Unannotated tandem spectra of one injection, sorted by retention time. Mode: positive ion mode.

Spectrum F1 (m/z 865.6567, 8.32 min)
[457.3282,100], [431.3112,71], [458.3293,25], [432.3099,16], [184.0745,7], [475.3446,5], [459.3420,5], [473.3342,5], [865.6649,4], [457.2284,4], [413.2603,4], [477.3439,4], [863.7072,4], [862.6101,4]

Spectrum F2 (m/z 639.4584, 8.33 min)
[639.4619,100], [357.2049,31], [637.5657,27], [637.4475,21], [269.2230,13], [358.2064,9], [355.1827,7], [636.6047,7], [383.2240,7], [636.4727,6], [271.1622,6], [315.1955,6], [623.4461,6], [621.4253,5]

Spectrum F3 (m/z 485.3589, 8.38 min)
[483.3439,100], [120.0819,31], [105.0702,17], [441.2988,14], [166.0880,11], [184.0804,11], [125.0659,10], [222.1523,9], [443.3122,8], [96.0964,8], [442.3011,8], [131.0868,8], [218.1138,8], [119.0858,8]

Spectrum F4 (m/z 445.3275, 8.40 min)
[445.3290,100], [443.3184,13], [206.1542,6], [165.0923,6], [443.2611,5], [245.1565,4], [105.0670,3], [243.0664,3], [245.1231,3], [162.0894,3], [207.1603,3], [443.2266,3], [119.0887,3], [172.1096,3]

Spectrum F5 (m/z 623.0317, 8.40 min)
[540.0051,100], [623.0334,84], [477.9861,40], [558.0194,28], [475.9882,24], [413.9743,17], [455.9923,17], [393.9679,15], [415.9713,13], [331.9546,13], [541.0085,12], [351.9592,8], [539.9246,8], [289.9377,7]

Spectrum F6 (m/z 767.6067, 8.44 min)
[767.6124,100], [184.0664,12], [399.2668,9], [765.5714,8], [765.6351,8], [764.5628,7], [765.4889,7], [137.0502,6], [399.2340,5], [764.6472,5], [274.1833,5], [441.2916,4], [135.1170,4], [169.1045,4]

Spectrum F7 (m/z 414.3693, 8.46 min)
[175.0883,100], [105.0743,49], [414.3670,23], [106.0802,19], [122.1019,15], [176.0915,11], [95.0903,8], [109.1044,7], [175.0528,7], [157.0806,7], [128.0344,6], [189.1151,6], [301.1383,6], [116.0536,6]

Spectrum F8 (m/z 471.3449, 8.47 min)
[206.1552,100], [471.3378,90], [105.0745,30], [194.1067,24], [207.1587,22], [444.3876,17], [444.3305,12], [455.3856,12], [469.3778,12], [469.2824,10], [179.1039,9], [138.0383,9], [189.0995,8], [204.1397,8]

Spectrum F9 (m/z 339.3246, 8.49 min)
[109.1045,100], [121.1023,72], [125.1003,62], [135.1158,60], [100.0780,50], [107.0839,48], [111.1246,43], [97.0652,40], [284.2909,37], [95.0880,35], [164.1518,30], [142.1224,30], [163.1516,29], [109.0803,29]

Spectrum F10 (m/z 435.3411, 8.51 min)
[213.0657,100], [435.3368,49], [185.0730,48], [433.3195,34], [167.0657,16], [200.2009,11], [153.0165,8], [214.0795,7], [131.0965,6], [196.0772,6], [177.0970,6], [193.1223,6], [433.1854,6], [186.0795,6]

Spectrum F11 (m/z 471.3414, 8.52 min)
[471.3434,100], [455.4042,21], [455.3734,18], [165.1015,17], [194.0979,15], [444.3802,12], [189.1016,9], [445.3899,9], [469.3238,9], [348.3185,8], [456.4138,7], [208.1696,7], [105.0740,7], [469.2414,7]

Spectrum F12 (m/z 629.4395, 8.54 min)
[627.4139,100], [629.4326,82], [627.4627,81], [373.1963,33], [221.1133,28], [626.5775,22], [609.4428,18], [608.4224,18], [626.4321,17], [371.1853,15], [263.1338,14], [609.4111,14], [626.5155,14], [283.2044,14]

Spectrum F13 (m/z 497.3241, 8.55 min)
[194.1026,100], [494.5641,69], [497.3209,69], [495.5640,45], [476.3629,32], [195.1026,21], [138.0399,21], [476.3318,20], [478.3585,15], [196.0769,15], [477.3445,14], [495.4970,14], [406.3012,13], [196.0992,13]

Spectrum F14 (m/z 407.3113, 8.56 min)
[126.0393,100], [133.0900,12], [264.2592,9], [127.0436,8], [405.3179,8], [97.1075,6], [137.0640,6], [195.0952,6], [405.2630,6], [148.0701,5], [99.0104,5], [366.2664,4], [126.0663,4], [166.0744,4]

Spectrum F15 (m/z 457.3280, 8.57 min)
[457.3270,100], [455.3100,29], [455.3547,13], [165.0966,6], [107.0768,5], [218.1941,5], [175.0744,5], [215.1142,5], [202.1062,5], [214.0914,5], [304.1226,4], [329.1206,4], [115.0459,4], [196.1189,4]

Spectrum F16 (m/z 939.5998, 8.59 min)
[939.5988,100], [937.5955,3], [937.6614,1], [184.0756,1], [661.4135,1], [415.1740,1], [483.3230,1], [936.6505,1], [488.3666,1], [461.3609,1], [639.3916,1], [487.3918,1], [486.3587,1], [485.3594,1]

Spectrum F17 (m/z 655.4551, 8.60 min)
[655.4586,100], [653.4437,64], [653.4747,58], [290.2134,38], [373.2025,31], [221.1124,30], [373.1818,27], [653.5968,25], [652.6047,14], [637.4244,13], [371.2212,13], [457.3356,12], [285.2538,11], [652.4747,10]

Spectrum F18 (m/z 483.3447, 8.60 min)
[483.3433,100], [441.2843,8], [469.4042,7], [238.1223,7], [481.3644,6], [442.2717,5], [480.5263,5], [480.3804,5], [199.0946,5], [464.4497,4], [208.1299,4], [467.3573,4], [370.2997,4], [481.5450,4]

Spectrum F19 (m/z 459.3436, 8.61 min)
[459.3452,100], [457.3246,11], [251.0836,1], [125.0609,1], [221.2095,1], [174.0964,1], [177.1021,1], [193.1193,1], [194.1130,1], [219.1076,1], [209.1298,1], [164.1095,1], [456.4788,1], [163.1492,1]

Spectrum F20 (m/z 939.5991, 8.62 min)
[939.6006,100], [937.5845,11], [184.0755,10], [505.3834,6], [459.3445,6], [937.5019,6], [461.3644,5], [936.7313,5], [481.3692,4], [509.4136,4], [519.3764,4], [475.3716,4], [521.3959,4], [459.3210,4]

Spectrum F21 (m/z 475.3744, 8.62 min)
[475.3740,100], [473.3500,27], [458.3431,18], [193.0600,7], [169.0889,7], [473.2340,7], [472.3619,7], [444.3473,6], [148.0435,6], [110.0650,5], [238.2769,5], [457.4131,5], [121.1022,5], [95.0545,5]

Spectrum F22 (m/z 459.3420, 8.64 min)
[459.3412,100], [457.3285,9], [457.2518,1], [105.0787,1], [233.0900,1], [193.1218,1], [120.9670,1], [204.1753,1], [106.0648,1], [220.1259,1], [184.0827,1], [457.4509,1], [236.1245,1], [222.1230,1]

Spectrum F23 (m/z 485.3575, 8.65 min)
[485.3557,100], [483.3508,2], [483.3274,2], [444.3737,1], [482.3596,1], [242.1448,1], [469.4020,1], [154.1270,1], [162.0862,1], [105.0744,1], [209.1248,1], [442.2967,1], [441.2862,1], [203.1139,1]

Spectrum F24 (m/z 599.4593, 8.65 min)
[599.4590,100], [597.4443,49], [463.3752,11], [297.1819,11], [596.4311,9], [229.0723,8], [299.1952,7], [191.1450,7], [298.1811,6], [597.3508,6], [341.2148,6], [135.0867,6], [169.1021,6], [596.3745,5]

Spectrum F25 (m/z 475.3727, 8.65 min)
[475.3755,100], [473.3566,31], [472.4007,7], [473.4878,6], [472.3495,6], [219.1025,5], [201.0925,4], [354.1573,4], [150.0580,4], [188.1147,4], [217.1166,4], [205.1430,4], [344.3448,4], [319.1521,4]

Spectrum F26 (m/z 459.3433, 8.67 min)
[459.3429,100], [233.0879,31], [457.3275,25], [120.9687,18], [345.2186,8], [346.2214,7], [190.1293,4], [251.1080,4], [443.3957,4], [234.0987,4], [456.4664,3], [363.2358,3], [150.0862,3], [270.2095,3]

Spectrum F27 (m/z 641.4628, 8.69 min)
[639.4575,100], [641.4640,57], [638.4471,55], [221.1148,34], [357.1972,16], [625.4413,12], [387.2160,11], [621.4456,11], [637.4386,10], [444.3169,8], [609.4243,7], [639.5886,7], [278.2418,7], [443.3253,7]

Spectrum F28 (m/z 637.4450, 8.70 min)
[637.4442,100], [635.4451,11], [176.0820,9], [357.1924,5], [313.1395,5], [619.4412,4], [621.4514,3], [215.0709,2], [329.1325,2], [634.4399,2], [634.5070,2], [355.1875,2], [107.0941,2], [609.4461,2]

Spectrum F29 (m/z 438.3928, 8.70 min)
[196.1340,100], [178.1251,43], [179.1069,14], [137.0957,12], [154.1227,11], [197.1320,9], [438.3865,7], [95.0913,6], [109.1071,6], [161.1021,5], [155.1118,5], [135.1196,5], [112.1137,5], [133.1042,4]

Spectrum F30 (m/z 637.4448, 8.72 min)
[637.4390,100], [635.4293,9], [176.0850,8], [313.1388,7], [635.5091,7], [314.1444,5], [609.4442,4], [619.4471,4], [221.1161,4], [634.4748,4], [357.1960,4], [329.1383,4], [359.2209,4], [634.4221,3]

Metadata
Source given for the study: animalia
Mass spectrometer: maXis
Preparation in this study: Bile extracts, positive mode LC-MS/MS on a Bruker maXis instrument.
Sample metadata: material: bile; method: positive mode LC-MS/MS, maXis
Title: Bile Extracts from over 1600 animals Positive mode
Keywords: Bile Acids, Animals, Bile Salts
